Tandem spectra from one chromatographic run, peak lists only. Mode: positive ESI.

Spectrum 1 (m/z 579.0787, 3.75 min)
299.0136 (250) 317.0199 (468) 334.1267 (352) 334.9921 (999) 335.1494 (392) 335.9955 (167) 336.9878 (458) 337.1851 (193) 338.1375 (172) 340.0463 (332) 353.0094 (180) 376.0113 (260) 377.9994 (160) 543.1098 (625)

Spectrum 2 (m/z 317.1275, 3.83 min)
96.0788 (79) 115.0499 (182) 118.0622 (66) 121.9678 (53) 130.0628 (999) 132.0773 (139) 158.0613 (139) 159.0632 (142) 160.0766 (139) 273.1330 (64) 290.1768 (84) 300.1473 (83) 301.0957 (64) 315.1529 (55)

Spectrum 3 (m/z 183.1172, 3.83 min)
97.0775 (223) 97.9699 (242) 99.0845 (398) 100.0727 (999) 108.0555 (635) 110.0556 (209) 113.9651 (184) 114.9463 (281) 117.0859 (213) 120.0763 (257) 122.0547 (179) 123.0115 (271) 125.0696 (330) 138.0535 (252)

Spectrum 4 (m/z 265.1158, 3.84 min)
91.0505 (78) 98.0443 (79) 100.0770 (165) 103.0508 (130) 106.0592 (111) 107.0485 (999) 108.0529 (146) 110.0643 (149) 113.0678 (185) 115.0623 (100) 122.0556 (130) 124.0675 (165) 136.0699 (79) 263.1096 (110)

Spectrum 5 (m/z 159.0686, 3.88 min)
91.0513 (45) 97.0724 (36) 100.0701 (85) 102.0416 (154) 103.0519 (743) 104.0546 (160) 115.0511 (184) 118.0681 (48) 128.0473 (66) 129.0480 (87) 130.0632 (999) 131.0687 (139) 133.0577 (75) 154.0317 (45)

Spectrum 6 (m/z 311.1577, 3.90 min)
91.0485 (111) 95.0068 (111) 100.0747 (182) 107.0452 (238) 109.0676 (102) 123.0793 (177) 124.0818 (132) 130.0634 (181) 136.0671 (118) 269.0219 (164) 287.0266 (98) 293.1620 (999) 294.1566 (262) 309.1446 (408)

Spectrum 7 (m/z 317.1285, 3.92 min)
103.0596 (19) 115.0514 (145) 116.0517 (17) 117.0572 (90) 118.0633 (133) 130.0639 (999) 131.0677 (111) 132.0788 (85) 133.0810 (20) 142.0613 (22) 158.0588 (286) 159.0654 (115) 160.0737 (151) 317.1315 (178)

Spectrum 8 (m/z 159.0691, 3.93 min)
102.0467 (159) 103.0515 (400) 104.0549 (80) 106.0541 (19) 115.0685 (26) 117.0780 (15) 128.0543 (45) 129.0487 (36) 130.0639 (999) 131.0677 (202) 132.0838 (28) 133.0504 (15) 133.9282 (16) 159.0720 (70)

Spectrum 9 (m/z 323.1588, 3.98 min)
105.0336 (43) 112.0162 (47) 122.0598 (54) 123.0904 (105) 124.0786 (101) 130.0671 (100) 137.0912 (62) 142.0561 (45) 145.0775 (44) 277.0992 (46) 293.1129 (50) 304.1237 (47) 321.1499 (145) 323.1571 (999)

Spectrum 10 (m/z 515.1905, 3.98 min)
124.0740 (66) 160.0782 (64) 267.0798 (199) 268.0965 (171) 269.0903 (999) 270.0899 (313) 271.0890 (58) 278.0953 (60) 287.0819 (62) 291.1174 (62) 317.1281 (877) 318.1257 (142) 319.1187 (65) 359.1481 (59)

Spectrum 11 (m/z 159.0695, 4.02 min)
100.0734 (10) 102.0432 (114) 103.0522 (366) 104.0538 (43) 128.0505 (54) 129.0507 (70) 130.0637 (999) 131.0675 (96) 133.0476 (16) 159.0685 (100)

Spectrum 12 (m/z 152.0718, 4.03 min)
94.0183 (296) 96.0597 (163) 103.0496 (122) 107.0501 (999) 108.0531 (321) 136.0636 (36)

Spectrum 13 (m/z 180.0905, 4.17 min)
95.0129 (622) 104.0532 (295) 106.0584 (223) 108.0313 (250) 109.0490 (286) 110.0679 (640) 119.0519 (223) 120.0497 (999) 130.0669 (295) 136.0613 (313) 137.0508 (608) 138.0553 (223) 162.0679 (431) 165.0562 (345)

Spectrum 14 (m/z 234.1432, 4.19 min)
96.0510 (177) 105.0351 (86) 106.0379 (152) 107.0467 (999) 108.0479 (797) 109.0530 (229) 123.0644 (284) 130.0633 (374) 133.0495 (169) 135.0487 (95) 136.0751 (96) 150.0754 (746) 151.0748 (127) 157.0719 (112)

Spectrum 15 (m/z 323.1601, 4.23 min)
95.0104 (69) 95.0569 (38) 109.0751 (216) 120.0540 (31) 123.0886 (127) 155.0834 (48) 158.1006 (44) 277.1494 (54) 278.1494 (31) 282.1841 (33) 289.0852 (32) 306.1251 (32) 321.1321 (114) 323.1600 (999)

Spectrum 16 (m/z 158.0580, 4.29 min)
101.0390 (12) 102.0436 (173) 103.0510 (471) 104.0553 (28) 128.0502 (35) 129.0522 (53) 130.0636 (999) 131.0671 (93) 158.0602 (137)

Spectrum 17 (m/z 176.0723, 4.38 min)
102.0439 (124) 103.0509 (605) 104.0564 (64) 106.0688 (19) 108.0743 (28) 118.0651 (22) 128.0452 (62) 129.0589 (20) 130.0638 (999) 131.0694 (123) 145.0762 (15) 146.0637 (14) 158.0634 (89) 176.0741 (14)

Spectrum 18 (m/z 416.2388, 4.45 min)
107.0384 (48) 108.0841 (49) 118.0734 (40) 123.0823 (47) 154.0903 (62) 245.1466 (44) 271.1651 (37) 295.1208 (38) 333.0399 (52) 339.0994 (37) 373.1349 (37) 377.0428 (54) 386.2228 (42) 416.2406 (999)

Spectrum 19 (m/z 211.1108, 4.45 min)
94.0614 (412) 95.0590 (435) 98.0516 (441) 107.0638 (285) 109.0582 (198) 113.0400 (230) 113.0950 (298) 114.0451 (305) 115.0526 (999) 121.0724 (246) 122.0873 (350) 123.0850 (380) 130.0687 (282) 140.0429 (315)

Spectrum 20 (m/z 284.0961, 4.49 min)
93.0428 (103) 103.0524 (350) 107.0529 (52) 109.0761 (61) 110.0691 (999) 118.0596 (44) 120.0784 (233) 130.0636 (696) 131.0680 (123) 158.0607 (217) 159.0587 (57) 257.1424 (129) 267.1235 (55) 268.1069 (175)

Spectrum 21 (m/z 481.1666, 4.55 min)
108.0380 (376) 109.0620 (609) 256.1040 (404) 285.1201 (678) 295.1205 (383) 300.0725 (999) 324.1456 (684) 369.1174 (424) 377.0396 (397) 395.0799 (431) 451.1708 (363) 452.1667 (363) 465.1600 (417) 479.1842 (732)

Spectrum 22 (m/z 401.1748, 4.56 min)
93.0379 (62) 100.0754 (36) 102.0859 (39) 107.0491 (166) 108.0419 (46) 110.0655 (160) 130.0886 (62) 282.1142 (52) 296.0971 (36) 373.1819 (51) 383.1818 (62) 384.1648 (73) 386.2026 (38) 401.1767 (999)

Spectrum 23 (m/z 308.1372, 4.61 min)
97.0259 (32) 98.0255 (26) 121.0492 (26) 130.0617 (38) 131.0684 (25) 136.0583 (134) 149.0696 (20) 165.0917 (21) 264.0945 (20) 277.1236 (20) 289.1585 (27) 290.1163 (319) 291.1170 (99) 308.1338 (999)

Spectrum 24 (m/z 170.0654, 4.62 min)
72.0830 (112) 96.0603 (230) 97.0065 (906) 103.0284 (37) 107.0666 (236) 108.0414 (999) 117.0597 (261) 126.0261 (248) 128.0445 (242) 139.0423 (261) 151.1021 (379) 154.0602 (199) 159.1588 (81)

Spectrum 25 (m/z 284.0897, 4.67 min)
103.0492 (100) 109.0741 (65) 110.0718 (156) 120.0747 (33) 122.0677 (53) 123.0760 (124) 130.0634 (999) 131.0675 (95) 158.0609 (217) 159.0687 (155) 160.0809 (30) 265.0727 (31) 268.1104 (35) 282.1225 (38)

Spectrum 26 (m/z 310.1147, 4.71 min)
97.0231 (235) 115.0466 (105) 119.0339 (186) 136.0592 (727) 137.0579 (146) 164.0923 (126) 267.1192 (132) 272.0854 (108) 283.1261 (105) 290.1173 (420) 291.1117 (154) 292.1076 (115) 293.1284 (125) 308.1324 (999)

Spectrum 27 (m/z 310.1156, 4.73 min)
97.0224 (148) 107.0799 (88) 109.0506 (88) 119.0292 (110) 134.0529 (98) 136.0621 (999) 144.0774 (110) 148.0586 (107) 267.0929 (90) 290.1235 (438) 291.1024 (307) 292.1057 (367) 294.1294 (94) 308.1250 (972)

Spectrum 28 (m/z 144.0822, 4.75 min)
91.0476 (288) 112.0232 (991) 113.0289 (999) 114.0334 (538) 115.0569 (674) 115.8903 (83) 115.9361 (98) 116.0046 (45) 116.1229 (121) 128.0418 (174)

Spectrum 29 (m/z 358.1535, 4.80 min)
109.0701 (283) 115.0458 (245) 130.0674 (999) 131.0613 (314) 143.0974 (194) 158.0526 (262) 265.1037 (194) 276.1050 (733) 299.1150 (515) 312.1019 (194) 315.0636 (211) 328.1599 (211) 356.1628 (358) 358.1586 (819)

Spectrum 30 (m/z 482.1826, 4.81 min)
105.0348 (278) 146.9559 (282) 266.0510 (424) 270.0202 (358) 283.1024 (333) 296.1430 (348) 312.0666 (358) 412.1384 (999) 413.1427 (903) 435.1454 (343) 436.1533 (348) 438.1595 (631) 454.1707 (519) 480.1824 (358)

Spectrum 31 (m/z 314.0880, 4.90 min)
97.0223 (603) 105.0430 (318) 110.0370 (561) 130.0630 (999) 145.0357 (308) 152.0544 (493) 153.0345 (295) 158.0574 (237) 289.0492 (240) 294.0941 (201) 297.1078 (350) 298.1065 (263) 299.0993 (263) 312.1565 (422)

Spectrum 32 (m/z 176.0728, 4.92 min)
102.0439 (83) 103.0514 (474) 104.0562 (52) 106.0587 (27) 108.0764 (18) 109.0713 (16) 120.0733 (26) 121.0727 (18) 128.0467 (48) 129.0509 (34) 130.0638 (999) 131.0667 (162) 158.0583 (102) 159.0688 (12)

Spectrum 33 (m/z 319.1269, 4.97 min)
115.0527 (49) 118.0603 (60) 130.0655 (425) 131.0649 (74) 158.0549 (137) 182.0776 (76) 265.1081 (81) 273.1246 (45) 283.1012 (39) 299.1045 (80) 301.1184 (217) 302.1230 (76) 317.1281 (150) 319.1284 (999)

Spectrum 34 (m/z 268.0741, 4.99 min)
107.0556 (61) 115.0577 (103) 116.0514 (60) 118.0595 (60) 121.0679 (59) 124.0782 (36) 136.0536 (50) 142.0891 (56) 149.0285 (35) 158.0565 (60) 169.0754 (72) 182.0575 (44) 251.0368 (35) 268.0730 (999)

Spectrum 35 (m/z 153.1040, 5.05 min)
93.0485 (488) 94.0588 (477) 95.0606 (999) 96.0342 (155) 97.0872 (122) 108.0748 (488) 109.0776 (488) 117.0518 (411) 122.0873 (389) 123.0875 (988)

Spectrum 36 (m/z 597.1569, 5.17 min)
97.0231 (663) 98.0282 (93) 103.0187 (161) 137.0460 (406) 145.0305 (376) 163.0425 (601) 298.1042 (94) 299.0823 (999) 300.0801 (192) 301.1088 (121) 302.0994 (107) 317.1150 (154) 319.1202 (92) 321.0671 (481)

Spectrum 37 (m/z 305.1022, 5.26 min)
97.0097 (82) 102.0455 (36) 107.0437 (71) 110.0683 (77) 111.0280 (42) 122.0622 (57) 123.0748 (86) 260.0878 (46) 277.1080 (515) 278.1067 (95) 279.1093 (118) 286.1429 (83) 303.1318 (59) 305.1059 (999)

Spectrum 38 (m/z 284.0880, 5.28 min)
103.0512 (90) 104.0496 (22) 109.0694 (17) 115.0522 (23) 129.0518 (38) 130.0638 (999) 131.0668 (96) 132.0669 (17) 158.0599 (368) 159.0692 (123) 265.1003 (36) 266.0810 (55) 267.0948 (21) 282.1138 (22)

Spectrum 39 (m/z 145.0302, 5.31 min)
89.0339 (376) 91.0520 (655) 93.0520 (242) 97.9556 (116) 99.0239 (163) 112.0167 (293) 113.0322 (795) 116.0452 (112) 117.0566 (999) 118.0539 (205) 120.0559 (242) 126.0398 (223) 128.0412 (98) 129.0435 (246)

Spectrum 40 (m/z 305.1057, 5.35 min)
96.0542 (27) 97.0060 (46) 110.0608 (24) 111.0250 (39) 122.0718 (75) 123.0752 (127) 124.0834 (27) 260.0857 (35) 277.1105 (377) 278.1144 (79) 279.1169 (43) 286.1542 (17) 303.1528 (29) 305.1076 (999)

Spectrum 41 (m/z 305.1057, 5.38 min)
107.0576 (16) 110.0691 (27) 114.0879 (14) 117.0506 (15) 122.0748 (51) 123.0752 (109) 124.0822 (38) 260.0825 (26) 277.1093 (350) 278.1146 (44) 279.1083 (29) 287.1230 (19) 303.1301 (19) 305.1048 (999)

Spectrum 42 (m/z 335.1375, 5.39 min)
103.0514 (46) 107.0426 (35) 130.0654 (999) 131.0709 (142) 134.0614 (39) 151.0851 (39) 158.0585 (470) 159.0664 (166) 257.0255 (36) 273.0986 (48) 300.1021 (58) 316.1398 (57) 319.1462 (84) 333.1438 (78)

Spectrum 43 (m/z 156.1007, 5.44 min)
95.0443 (270) 97.0195 (302) 102.0465 (491) 103.0544 (999) 103.9339 (232) 110.1114 (335) 111.0821 (194) 129.0476 (394) 130.0603 (956) 138.0810 (324) 139.1000 (259) 140.0719 (124) 143.0643 (173) 145.0501 (211)

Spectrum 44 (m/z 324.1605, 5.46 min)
97.0729 (173) 109.0745 (999) 114.0494 (228) 130.0637 (395) 131.0654 (179) 154.0682 (166) 155.0830 (192) 266.0820 (192) 277.1418 (185) 305.1180 (420) 306.1287 (251) 307.1299 (261) 308.1351 (231) 322.1252 (195)

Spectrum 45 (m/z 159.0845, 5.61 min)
91.0479 (95) 102.0390 (174) 102.9928 (37) 103.0504 (301) 104.0457 (122) 116.0141 (113) 117.0530 (100) 118.0539 (103) 119.0663 (115) 128.0458 (159) 130.0639 (999) 131.0828 (118) 142.0691 (71) 145.0818 (171)

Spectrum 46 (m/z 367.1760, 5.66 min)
94.0621 (209) 107.0478 (500) 108.0679 (270) 130.0588 (802) 137.0696 (188) 143.0793 (246) 145.0700 (512) 170.0537 (192) 308.0543 (192) 321.1674 (295) 347.1622 (315) 349.1522 (352) 351.1501 (254) 365.1651 (999)

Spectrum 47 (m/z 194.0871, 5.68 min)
90.0327 (81) 99.0414 (79) 105.0511 (115) 106.0625 (160) 107.0482 (999) 108.0620 (84) 110.0977 (64) 115.0896 (77) 117.0559 (110) 119.0420 (60) 134.0563 (177) 135.0878 (201) 136.0924 (71) 152.0704 (57)

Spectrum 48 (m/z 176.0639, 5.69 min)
101.0300 (12) 102.0422 (105) 103.0500 (567) 104.0548 (88) 105.0604 (17) 120.0763 (12) 128.0550 (23) 129.0519 (55) 130.0636 (999) 131.0689 (112) 133.8996 (10) 149.0822 (12) 158.0584 (72)

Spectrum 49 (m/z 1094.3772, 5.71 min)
333.0535 (117) 468.1048 (43) 573.1619 (64) 574.1584 (38) 575.1584 (999) 576.1613 (357) 577.1554 (103) 616.1801 (86) 834.2607 (109) 835.2680 (200) 836.2727 (61) 852.2784 (109) 853.2769 (60) 1094.3815 (39)

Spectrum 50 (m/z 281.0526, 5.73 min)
117.0551 (85) 117.9832 (72) 121.0703 (86) 122.0724 (549) 123.0774 (999) 130.0652 (198) 134.0534 (78) 147.0871 (231) 158.0603 (71) 197.1333 (90) 221.0636 (70) 263.0818 (102) 265.0990 (154) 279.1055 (126)

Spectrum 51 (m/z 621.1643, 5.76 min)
261.1170 (255) 265.1055 (284) 298.0893 (300) 325.1212 (281) 327.1285 (362) 333.0620 (320) 359.9981 (242) 360.1255 (222) 361.0546 (999) 362.1522 (457) 363.1243 (313) 365.0826 (238) 392.1302 (229) 575.1650 (268)

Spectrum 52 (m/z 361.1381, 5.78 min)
107.0459 (41) 130.0599 (115) 154.0639 (53) 158.0636 (33) 181.0772 (65) 182.0685 (21) 199.0860 (25) 333.0552 (75) 341.1481 (25) 342.1349 (22) 343.1297 (21) 345.1322 (31) 359.1498 (65) 361.1400 (999)

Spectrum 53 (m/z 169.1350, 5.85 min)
89.0299 (88) 91.0447 (153) 97.0710 (188) 113.0378 (149) 115.0464 (999) 116.0419 (237) 118.0344 (142) 132.0670 (157) 138.0506 (115) 140.0384 (111) 141.0623 (199) 142.0445 (161)

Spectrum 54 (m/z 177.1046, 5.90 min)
91.0466 (12) 95.0170 (11) 102.0452 (101) 103.0506 (827) 104.0513 (52) 115.0438 (13) 117.0534 (13) 119.0684 (12) 120.0650 (39) 128.0559 (31) 129.0493 (51) 130.0630 (999) 131.0667 (153) 158.0584 (116)

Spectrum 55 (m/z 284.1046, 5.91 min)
103.0506 (372) 107.0521 (321) 108.0377 (235) 110.0534 (438) 115.0546 (324) 121.0633 (233) 123.0734 (506) 130.0615 (999) 131.0612 (362) 144.0830 (281) 158.0707 (215) 266.1266 (296) 267.1211 (369) 282.0610 (240)

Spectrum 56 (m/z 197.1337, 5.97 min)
94.0592 (36) 97.0409 (102) 98.0553 (999) 99.0634 (66) 100.0729 (287) 108.0423 (36) 110.0634 (35) 112.0207 (46) 124.1102 (585) 125.0970 (40) 137.0745 (37) 141.1386 (122) 154.0727 (97) 169.1320 (157)

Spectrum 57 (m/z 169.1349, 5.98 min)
104.0480 (367) 107.0607 (394) 111.0992 (147) 115.0472 (999) 117.8762 (82) 121.0840 (247) 123.0841 (623) 124.1135 (798) 127.0268 (440) 142.1386 (513) 169.1355 (302)

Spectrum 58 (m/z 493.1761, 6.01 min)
265.1044 (108) 295.1533 (108) 297.0510 (478) 315.0631 (746) 334.1331 (122) 338.0805 (416) 359.0378 (115) 360.1473 (116) 364.1757 (117) 447.1600 (143) 451.1677 (130) 465.1748 (999) 466.1730 (145) 488.1955 (123)

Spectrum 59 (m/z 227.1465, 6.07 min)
91.0497 (152) 113.0684 (667) 114.0574 (327) 115.0526 (999) 116.0569 (145) 125.0700 (144) 129.0518 (137) 130.0628 (166) 140.0466 (119) 154.0635 (904) 155.0699 (287) 181.0767 (226) 182.0865 (606) 211.0925 (120)

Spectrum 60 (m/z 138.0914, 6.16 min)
91.4000 (205) 107.0472 (303) 120.0401 (999) 121.0401 (336)

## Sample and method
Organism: Bacteria (unidentified marine isolate)
Mass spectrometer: micrOTOF-Q II
Study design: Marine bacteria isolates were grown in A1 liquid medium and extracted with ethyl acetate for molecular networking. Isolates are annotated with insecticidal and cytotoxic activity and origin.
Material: bacterial culture extract
Insecticidal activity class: C
Method: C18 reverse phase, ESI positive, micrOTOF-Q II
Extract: ethyl acetate
Medium: A1 liquid medium
Data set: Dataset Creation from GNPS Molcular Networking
